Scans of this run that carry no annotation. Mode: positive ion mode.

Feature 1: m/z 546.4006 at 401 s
Product m/z;RelativeIntensity
133.0827;28
142.0906;17
165.0904;33
247.2070;30
291.2426;21
403.2335;24
487.2737;18
529.3708;57
530.3748;24
546.4039;100

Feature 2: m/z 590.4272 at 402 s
Product m/z;RelativeIntensity
109.1002;54
123.9424;55
127.1454;49
133.0863;47
215.1307;50
227.1347;64
378.2232;63
401.2978;47
443.9168;49
573.4024;100

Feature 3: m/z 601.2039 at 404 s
Product m/z;RelativeIntensity
95.0861;14
99.0482;22
108.9696;13
227.1290;15
233.2182;15
261.1134;14
381.1029;13
413.3908;14
415.2519;28
601.2053;100

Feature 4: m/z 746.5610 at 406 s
Product m/z;RelativeIntensity
81.0671;18
89.0702;18
113.1362;18
127.1477;19
133.0860;35
164.0704;19
179.1478;20
316.2937;18
729.5355;23
746.5582;100

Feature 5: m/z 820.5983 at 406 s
Product m/z;RelativeIntensity
133.0867;19
134.0904;20
173.0619;21
201.1229;21
215.0667;19
369.2001;20
677.6835;22
728.4253;18
817.4821;21
820.5989;100

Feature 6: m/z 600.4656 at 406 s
Product m/z;RelativeIntensity
163.0722;65
177.1101;49
203.0842;48
283.0894;46
290.2248;47
370.1901;47
381.0994;72
479.1584;60
597.4380;56
600.4700;100

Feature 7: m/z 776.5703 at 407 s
Product m/z;RelativeIntensity
89.0587;13
133.0846;25
134.0891;6
175.0996;7
177.1116;11
205.1972;6
257.2487;8
759.5514;7
760.5390;7
776.5700;100

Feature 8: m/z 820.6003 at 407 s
Product m/z;RelativeIntensity
89.0602;46
97.1048;53
157.1050;45
193.0989;59
331.2298;43
465.2944;46
491.3922;45
657.4308;57
818.4703;47
820.6027;100

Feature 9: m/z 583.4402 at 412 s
Product m/z;RelativeIntensity
133.0850;100
164.1033;52
181.1140;49
207.1297;51
214.2509;52
221.1330;53
300.9112;55
484.2357;55
581.3704;48
583.4468;91

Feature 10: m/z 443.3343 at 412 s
Product m/z;RelativeIntensity
131.1303;8
149.1015;9
149.1307;8
223.1703;8
329.1889;11
351.1969;9
351.2565;8
425.3310;10
427.1441;8
443.3356;100

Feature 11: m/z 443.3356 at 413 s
Product m/z;RelativeIntensity
133.0885;11
151.1037;11
223.0546;11
273.1998;10
317.2383;11
319.2277;11
382.1576;10
383.2426;10
396.3283;10
443.3351;100

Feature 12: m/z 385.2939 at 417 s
Product m/z;RelativeIntensity
107.0716;24
128.1471;18
133.0839;15
144.0857;22
169.0836;15
173.0801;15
325.1976;19
367.2202;15
383.3515;15
385.2948;100

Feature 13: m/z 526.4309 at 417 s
Product m/z;RelativeIntensity
133.0846;57
161.1248;27
284.1405;25
367.2811;26
413.7461;29
422.7185;25
509.4106;58
510.4125;29
511.3197;26
526.4263;100

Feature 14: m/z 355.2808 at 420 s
Product m/z;RelativeIntensity
85.0453;11
95.0878;13
138.1536;15
155.1228;10
166.9729;11
252.1010;11
273.7911;13
290.6884;13
331.3060;13
355.2834;100

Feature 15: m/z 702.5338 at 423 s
Product m/z;RelativeIntensity
89.0608;15
133.0860;22
177.1134;24
227.2353;14
309.2806;9
503.3266;10
649.4240;12
685.5184;16
686.5056;12
702.5368;100

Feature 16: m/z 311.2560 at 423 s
Product m/z;RelativeIntensity
101.0563;13
125.0336;13
127.8299;14
137.1344;13
140.9010;17
147.1128;14
181.1594;14
238.1587;13
295.2412;14
311.2561;100

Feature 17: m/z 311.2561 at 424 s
Product m/z;RelativeIntensity
125.1003;15
127.1139;14
154.0600;14
175.1497;14
188.0712;19
220.0157;12
295.3028;16
309.1535;13
309.2479;15
311.2559;100

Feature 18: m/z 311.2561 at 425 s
Product m/z;RelativeIntensity
91.0529;12
116.0001;13
153.1287;12
163.1497;12
198.1173;8
253.1344;14
262.9278;20
293.2531;12
309.1255;10
311.2572;100

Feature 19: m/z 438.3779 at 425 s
Product m/z;RelativeIntensity
133.0891;21
183.2067;31
195.1263;23
238.2937;23
239.1499;57
265.2571;22
311.1630;20
403.3589;20
421.3548;100
438.3729;25

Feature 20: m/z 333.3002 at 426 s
Product m/z;RelativeIntensity
89.0602;96
107.0685;46
113.1360;44
115.0961;44
115.1431;40
137.0948;52
149.0619;44
151.0954;100
166.9781;44
237.2331;45

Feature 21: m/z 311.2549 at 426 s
Product m/z;RelativeIntensity
122.8910;11
168.0407;7
181.1192;10
227.2004;7
227.2363;9
263.9732;9
264.2316;9
306.8994;6
309.2617;9
311.2564;100

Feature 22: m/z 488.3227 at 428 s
Product m/z;RelativeIntensity
107.0842;39
189.0513;39
213.0741;36
230.0018;36
364.3114;41
391.3425;100
431.3121;36
435.2390;35
446.1560;40
470.3683;37

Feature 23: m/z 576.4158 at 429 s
Product m/z;RelativeIntensity
96.0927;30
139.0852;35
246.9200;32
291.1566;32
340.2157;36
411.2990;31
497.3131;35
530.3645;35
536.3927;38
576.4191;100

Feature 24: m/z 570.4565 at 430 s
Product m/z;RelativeIntensity
133.0982;74
195.1346;53
195.1791;54
219.2104;59
266.1871;50
295.2248;100
296.2325;61
415.2271;57
435.8197;52
553.4265;61

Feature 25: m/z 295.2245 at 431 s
Product m/z;RelativeIntensity
90.9770;53
95.0859;61
168.0948;76
233.8586;56
234.9117;58
238.1126;68
254.1410;46
277.2393;54
293.1407;80
295.2209;100

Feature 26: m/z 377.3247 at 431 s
Product m/z;RelativeIntensity
89.0554;44
127.1452;48
177.1098;40
183.2120;52
195.1269;86
241.1407;54
311.1944;43
317.2045;47
375.1053;43
377.3285;100

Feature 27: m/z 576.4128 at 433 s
Product m/z;RelativeIntensity
111.1173;16
133.0998;16
223.1345;20
309.2771;20
329.1562;19
398.3666;23
479.4023;22
479.7661;16
496.4170;24
576.4185;100

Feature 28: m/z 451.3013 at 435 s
Product m/z;RelativeIntensity
95.0898;9
140.0693;10
142.9402;8
214.0677;7
323.1501;8
329.2430;13
366.2834;11
387.3239;8
435.3674;8
451.3048;100

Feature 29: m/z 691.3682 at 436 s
Product m/z;RelativeIntensity
89.0590;22
137.1415;18
163.1092;16
224.7919;15
313.2146;16
321.2037;16
572.4197;31
611.4697;15
689.4295;15
691.3709;100

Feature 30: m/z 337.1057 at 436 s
Product m/z;RelativeIntensity
95.0841;23
105.0663;29
108.0562;21
109.1003;19
177.1629;42
278.9371;35
318.0283;24
321.2092;30
321.2840;31
337.1018;100

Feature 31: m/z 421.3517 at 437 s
Product m/z;RelativeIntensity
105.0703;45
135.1143;46
163.1472;54
171.1526;55
191.1810;43
239.1454;56
337.2192;53
402.7883;46
419.2675;45
421.3560;100

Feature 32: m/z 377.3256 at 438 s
Product m/z;RelativeIntensity
109.1002;39
195.1262;100
196.1273;45
211.1372;56
256.9824;43
315.2901;54
344.1837;58
369.1921;51
375.3636;43
377.3222;60

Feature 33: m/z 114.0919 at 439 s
Product m/z;RelativeIntensity
97.0637;38
110.5293;36
114.0913;100

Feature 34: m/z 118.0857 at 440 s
Product m/z;RelativeIntensity
84.0528;16
91.0548;23
118.0858;100

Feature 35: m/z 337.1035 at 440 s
Product m/z;RelativeIntensity
164.1288;23
272.1360;18
275.2769;32
289.0674;19
307.1470;23
319.1281;29
319.2915;22
335.2535;25
335.3163;24
337.1057;100

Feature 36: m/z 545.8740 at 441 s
Product m/z;RelativeIntensity
99.1232;50
147.1225;56
227.1270;100
258.1053;48
439.7505;52
463.1958;48
528.3384;47
537.3661;53
538.8726;54
542.9135;50

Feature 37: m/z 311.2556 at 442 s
Product m/z;RelativeIntensity
99.0796;59
111.0775;61
155.1030;75
175.1127;59
263.2115;67
277.2890;72
292.2666;59
293.1884;60
293.2803;94
311.2553;100

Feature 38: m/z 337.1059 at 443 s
Product m/z;RelativeIntensity
107.0830;31
114.9598;50
125.0292;38
135.0058;36
296.8661;15
297.2979;13
313.1969;35
314.9267;19
335.1817;38
337.1064;100

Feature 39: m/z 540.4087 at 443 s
Product m/z;RelativeIntensity
177.1142;30
233.1784;32
273.1833;32
293.1955;31
358.7213;33
436.7542;34
524.3524;29
537.4385;32
538.3806;29
540.4107;100

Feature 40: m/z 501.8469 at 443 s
Product m/z;RelativeIntensity
133.0885;73
202.1022;89
210.1217;100
221.1437;82
245.1583;86
248.8764;92
255.1692;73
281.2093;74
383.3320;87
460.2741;73

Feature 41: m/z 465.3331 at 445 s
Product m/z;RelativeIntensity
95.0860;18
154.0874;18
183.0402;17
229.1586;17
339.3036;20
363.7126;18
411.3721;23
433.3255;18
463.3375;21
465.3307;100

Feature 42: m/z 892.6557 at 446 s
Product m/z;RelativeIntensity
190.1216;69
249.1838;73
358.0476;70
361.1577;70
395.1646;63
438.8006;64
458.3270;62
536.3054;67
634.3334;100
818.4651;69

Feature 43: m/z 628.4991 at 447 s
Product m/z;RelativeIntensity
133.0848;34
201.1677;36
276.1515;37
309.2057;34
325.2654;35
327.2018;34
438.3485;54
625.4581;36
626.4617;52
628.4954;100

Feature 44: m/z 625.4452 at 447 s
Product m/z;RelativeIntensity
89.0626;76
191.1040;47
241.1592;74
295.1710;67
415.2456;100
437.3530;59
439.3231;54
608.4418;71
623.4147;55
625.4443;71

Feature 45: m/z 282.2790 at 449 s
Product m/z;RelativeIntensity
109.1064;21
114.0917;21
121.1037;25
130.9982;21
149.1320;21
240.2895;23
247.2494;22
265.2549;27
266.2552;21
282.2769;100

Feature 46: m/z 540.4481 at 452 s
Product m/z;RelativeIntensity
84.0655;81
109.1001;60
141.0710;67
179.0012;62
183.0399;60
197.9774;72
209.1228;87
288.9254;60
538.2634;80
540.4533;100

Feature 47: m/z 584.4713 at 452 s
Product m/z;RelativeIntensity
131.0768;19
133.0841;48
177.1113;32
283.1764;25
283.2684;23
371.2273;24
514.8186;19
567.4474;28
568.4486;16
584.4767;100

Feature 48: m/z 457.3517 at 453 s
Product m/z;RelativeIntensity
109.1003;12
125.0938;23
133.1046;10
195.1237;12
287.2487;12
345.2321;10
354.3409;13
441.1193;12
455.3869;10
457.3515;100

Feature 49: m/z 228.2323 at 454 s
Product m/z;RelativeIntensity
80.9472;11
118.0756;9
149.0798;10
193.1212;8
195.9549;6
210.1592;11
210.2225;9
211.1662;6
211.2182;8
228.2338;100

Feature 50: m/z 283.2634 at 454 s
Product m/z;RelativeIntensity
95.0841;100
105.0684;89
121.0689;51
135.1152;59
139.1187;59
169.1586;50
219.2089;64
243.2328;59
261.2385;65
283.2672;61

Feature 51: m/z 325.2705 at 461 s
Product m/z;RelativeIntensity
95.0918;9
98.9847;10
186.1515;9
279.2160;8
281.1626;8
284.9084;9
285.7378;9
310.3853;9
311.2920;15
325.2713;100

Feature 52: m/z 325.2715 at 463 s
Product m/z;RelativeIntensity
109.1002;31
151.1452;31
188.1559;27
279.2724;18
307.2446;20
308.7134;9
308.8810;12
311.2971;31
323.3504;23
325.2722;100

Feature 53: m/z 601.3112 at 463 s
Product m/z;RelativeIntensity
179.0625;17
180.0801;14
259.0344;29
310.2820;18
315.0959;22
427.3602;19
489.1960;16
527.2380;14
599.4267;17
601.3120;100

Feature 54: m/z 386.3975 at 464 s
Product m/z;RelativeIntensity
97.0637;26
123.1159;19
161.0161;17
250.2297;17
302.8937;19
338.3828;22
351.3681;41
368.3857;74
384.3694;25
386.4014;100

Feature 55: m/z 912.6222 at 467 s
Product m/z;RelativeIntensity
177.1179;10
298.8354;7
309.2788;100
310.2790;29
311.2929;7
373.1407;7
445.2956;7
809.4301;7
895.6085;10
912.6185;53

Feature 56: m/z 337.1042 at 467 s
Product m/z;RelativeIntensity
83.0859;28
161.1171;33
206.0952;24
277.1568;22
283.8925;29
295.1559;31
320.1695;23
321.2909;34
335.1889;21
337.1048;100

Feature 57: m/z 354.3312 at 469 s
Product m/z;RelativeIntensity
97.1028;55
98.1065;55
101.0463;60
117.0752;55
135.1119;52
237.2239;52
331.2957;55
336.3266;64
337.3226;100
338.3277;56

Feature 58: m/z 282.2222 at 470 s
Product m/z;RelativeIntensity
121.1037;11
129.0329;12
149.0966;9
158.8866;13
210.1244;8
211.1313;10
242.2461;17
247.2387;10
263.8925;9
282.2215;100

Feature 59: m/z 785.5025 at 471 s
Product m/z;RelativeIntensity
184.0743;31
186.0999;17
201.0917;17
205.1318;20
249.2654;18
309.2776;37
339.2813;21
400.2350;22
471.3045;16
785.5055;100

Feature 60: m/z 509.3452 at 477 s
Product m/z;RelativeIntensity
95.0510;13
133.0847;25
155.1847;12
155.2021;14
299.2856;12
381.3182;13
493.4105;47
494.4116;31
507.3348;24
509.3432;100

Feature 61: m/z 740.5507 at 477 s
Product m/z;RelativeIntensity
95.0878;71
133.0849;57
254.1855;60
309.2791;100
397.3856;89
398.3876;80
477.9652;59
497.3326;61
737.5215;84
740.5406;78

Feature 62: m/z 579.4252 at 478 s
Product m/z;RelativeIntensity
95.0878;46
133.0861;100
295.6888;48
306.7532;57
363.7847;48
546.3463;48
570.9020;56
571.9354;46
573.3916;56
573.8956;59

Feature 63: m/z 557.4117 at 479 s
Product m/z;RelativeIntensity
117.0904;46
133.0894;70
215.1132;41
227.1254;49
301.1639;100
313.2699;79
436.7626;39
525.3134;52
555.3926;49
557.4146;64

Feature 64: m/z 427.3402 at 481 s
Product m/z;RelativeIntensity
109.1023;13
133.1000;15
137.1322;13
246.2241;13
383.3788;15
407.2735;13
412.3224;14
416.2407;15
425.2886;23
427.3368;100

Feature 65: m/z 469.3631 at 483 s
Product m/z;RelativeIntensity
89.0601;71
133.0833;84
144.0767;69
166.0896;97
177.1130;100
210.1160;100
340.2098;93
351.2013;74
461.8447;94
463.3257;90

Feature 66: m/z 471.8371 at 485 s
Product m/z;RelativeIntensity
105.0682;35
171.1499;33
217.1422;64
297.2427;29
313.2730;100
314.2882;34
339.1199;29
455.3709;48
456.3824;40
469.3742;43

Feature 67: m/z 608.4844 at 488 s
Product m/z;RelativeIntensity
111.1154;18
173.1377;20
223.1557;17
238.1130;17
242.1702;17
255.1376;18
291.1677;20
383.3400;19
573.4490;19
608.4898;100

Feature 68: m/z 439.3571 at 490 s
Product m/z;RelativeIntensity
141.1254;54
151.0792;82
173.1298;54
194.1558;52
203.1748;54
229.0894;51
242.9937;54
271.2580;48
393.2505;49
439.3515;100

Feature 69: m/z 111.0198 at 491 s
Product m/z;RelativeIntensity
99.5144;100
107.0151;30
108.5171;37
109.5138;27

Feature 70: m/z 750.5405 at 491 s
Product m/z;RelativeIntensity
95.0472;31
197.0779;33
269.2220;32
269.2462;33
354.2248;31
398.2887;34
437.0659;31
522.3604;31
743.0645;34
750.5433;100

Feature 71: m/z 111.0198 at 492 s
Product m/z;RelativeIntensity
88.0226;79
91.0075;63
100.0119;70
109.0151;100

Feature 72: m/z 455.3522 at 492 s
Product m/z;RelativeIntensity
137.1338;33
145.0993;36
179.1849;29
199.1449;31
275.1666;25
305.2026;28
395.3338;25
395.3725;26
437.3442;27
455.3465;100

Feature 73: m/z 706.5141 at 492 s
Product m/z;RelativeIntensity
184.0733;100
193.2013;36
310.2872;33
347.9893;32
445.2707;34
653.1059;34
666.7205;43
669.4592;33
703.5797;36
706.5136;36

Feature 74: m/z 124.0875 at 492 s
Product m/z;RelativeIntensity
84.0637;18
84.0820;20
124.0888;100

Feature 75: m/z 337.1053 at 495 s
Product m/z;RelativeIntensity
129.0895;34
177.1655;36
192.1086;32
212.9523;32
219.8654;28
301.2863;32
308.8950;48
315.2161;54
320.3012;34
337.1084;100

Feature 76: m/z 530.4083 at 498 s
Product m/z;RelativeIntensity
107.0893;65
143.1115;75
162.1409;70
207.1013;66
209.1202;83
211.0998;65
235.1315;69
327.2934;65
392.3405;100
492.2879;71

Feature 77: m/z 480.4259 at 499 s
Product m/z;RelativeIntensity
133.0851;47
155.1725;48
174.0727;49
198.1174;51
216.1933;60
355.3257;51
463.4027;100
464.3952;52
465.4094;51
480.4304;98

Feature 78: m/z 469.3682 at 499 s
Product m/z;RelativeIntensity
95.0875;42
147.1129;57
187.1456;52
191.1753;51
257.2311;51
405.3700;39
409.3502;46
419.3329;45
451.3711;47
469.3712;100

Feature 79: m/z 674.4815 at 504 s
Product m/z;RelativeIntensity
153.0992;81
159.0771;78
207.1066;71
233.0871;73
283.2596;69
302.2056;79
383.2432;72
402.2281;84
639.4338;75
672.4940;100

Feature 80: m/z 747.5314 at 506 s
Product m/z;RelativeIntensity
175.0998;39
305.1331;38
319.1886;33
431.2751;43
505.3630;57
664.4380;34
677.4813;34
744.5481;35
745.5218;40
747.5238;100

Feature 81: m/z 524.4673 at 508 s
Product m/z;RelativeIntensity
111.0818;61
133.0931;71
201.1595;72
226.0813;64
284.2243;59
320.9669;80
392.1435;61
490.2300;69
522.3697;64
524.4621;100

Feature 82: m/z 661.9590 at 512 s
Product m/z;RelativeIntensity
74.8993;48
135.1190;46
153.0944;47
421.1628;50
421.3890;81
439.3877;88
457.3998;69
598.3928;46
659.4741;100
661.9609;62

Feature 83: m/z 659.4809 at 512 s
Product m/z;RelativeIntensity
133.0954;51
195.1431;55
243.1239;64
449.3238;62
464.2706;69
576.3898;55
597.9358;59
642.5945;54
657.4777;62
659.4758;100

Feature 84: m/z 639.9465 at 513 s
Product m/z;RelativeIntensity
151.0792;63
177.1074;40
227.1310;46
313.2735;54
314.2674;47
615.3750;72
625.4597;50
637.4144;50
637.4501;100
639.9489;42

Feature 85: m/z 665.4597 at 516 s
Product m/z;RelativeIntensity
227.1262;10
227.1571;11
239.2370;10
388.2597;10
409.2163;19
505.3316;13
564.4631;10
599.4310;11
663.4789;32
665.4632;100

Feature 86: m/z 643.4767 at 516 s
Product m/z;RelativeIntensity
153.0010;38
171.1026;41
227.1261;100
228.1302;52
369.2269;33
387.2414;80
483.3729;64
625.4694;55
640.3912;37
640.4471;41

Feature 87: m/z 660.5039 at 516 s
Product m/z;RelativeIntensity
245.1304;50
369.2258;58
369.2314;54
387.2343;100
453.4883;55
455.3692;54
554.8771;45
625.4613;55
644.5381;46
658.4954;55

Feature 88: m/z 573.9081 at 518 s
Product m/z;RelativeIntensity
167.1117;62
293.1782;65
317.1777;88
319.1386;60
463.2341;65
509.3611;60
536.9986;68
540.4563;80
565.3839;100
569.3093;59

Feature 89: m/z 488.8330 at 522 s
Product m/z;RelativeIntensity
166.0916;31
175.0947;31
210.1132;28
233.1161;92
253.1412;30
254.1385;30
351.2048;30
477.3424;31
478.3409;34
488.8333;100

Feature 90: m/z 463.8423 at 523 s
Product m/z;RelativeIntensity
85.0987;99
95.0853;100
144.0741;94
147.1156;88
155.1035;91
184.9064;90
318.1920;87
336.2534;100
381.3543;99
427.2540;99

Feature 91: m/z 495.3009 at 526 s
Product m/z;RelativeIntensity
89.0609;81
90.9756;96
99.0481;83
111.0462;88
167.1053;79
187.1484;82
209.1173;78
217.0771;82
268.2673;100
392.2696;90

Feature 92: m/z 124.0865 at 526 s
Product m/z;RelativeIntensity
94.9853;13
124.0876;100

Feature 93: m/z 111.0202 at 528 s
Product m/z;RelativeIntensity
88.0030;80
89.0045;92
93.0729;59
98.0042;71
100.0119;24
100.9125;20
102.1203;49
106.0139;100
111.0231;87

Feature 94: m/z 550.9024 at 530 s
Product m/z;RelativeIntensity
149.0966;84
173.1517;90
269.2740;77
278.2533;83
283.1895;100
311.3138;77
322.3108;79
462.9946;84
548.8352;78
550.8976;93

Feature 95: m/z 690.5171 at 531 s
Product m/z;RelativeIntensity
183.1423;76
184.0770;69
280.2001;68
346.7813;67
411.3617;77
433.2214;97
687.4410;93
687.4947;100
687.5723;84
688.4525;77

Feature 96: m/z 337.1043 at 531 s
Product m/z;RelativeIntensity
85.0637;22
97.9491;25
125.1293;26
243.0804;26
251.1332;25
268.1434;24
293.1717;23
300.8010;15
325.1295;9
337.1027;100

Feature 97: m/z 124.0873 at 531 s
Product m/z;RelativeIntensity
123.0456;9
123.0897;10
123.9680;12
124.0487;11
124.0871;100

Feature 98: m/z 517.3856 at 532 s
Product m/z;RelativeIntensity
88.0731;27
121.1017;27
154.9350;23
167.0323;22
183.1047;26
184.8953;34
235.1346;27
514.3679;28
515.3852;35
517.3879;100

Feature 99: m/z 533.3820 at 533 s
Product m/z;RelativeIntensity
113.0601;8
142.0931;8
168.0411;8
190.9477;8
254.1511;9
261.2226;8
262.2389;7
284.8114;9
530.3680;8
533.3787;100

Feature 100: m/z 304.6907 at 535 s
Product m/z;RelativeIntensity
150.9620;38
171.9748;50
228.8909;34
261.9008;45
266.0253;36
281.6997;37
284.1842;42
293.1845;100
293.6860;73
300.0913;36

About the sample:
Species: Homo sapiens
Mass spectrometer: maXis
Method: C18 reverse phase, ESI positive, maXis
Material: skin swab
Clinical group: psoriasis
Extract: ethanol-water (1:1)
Project: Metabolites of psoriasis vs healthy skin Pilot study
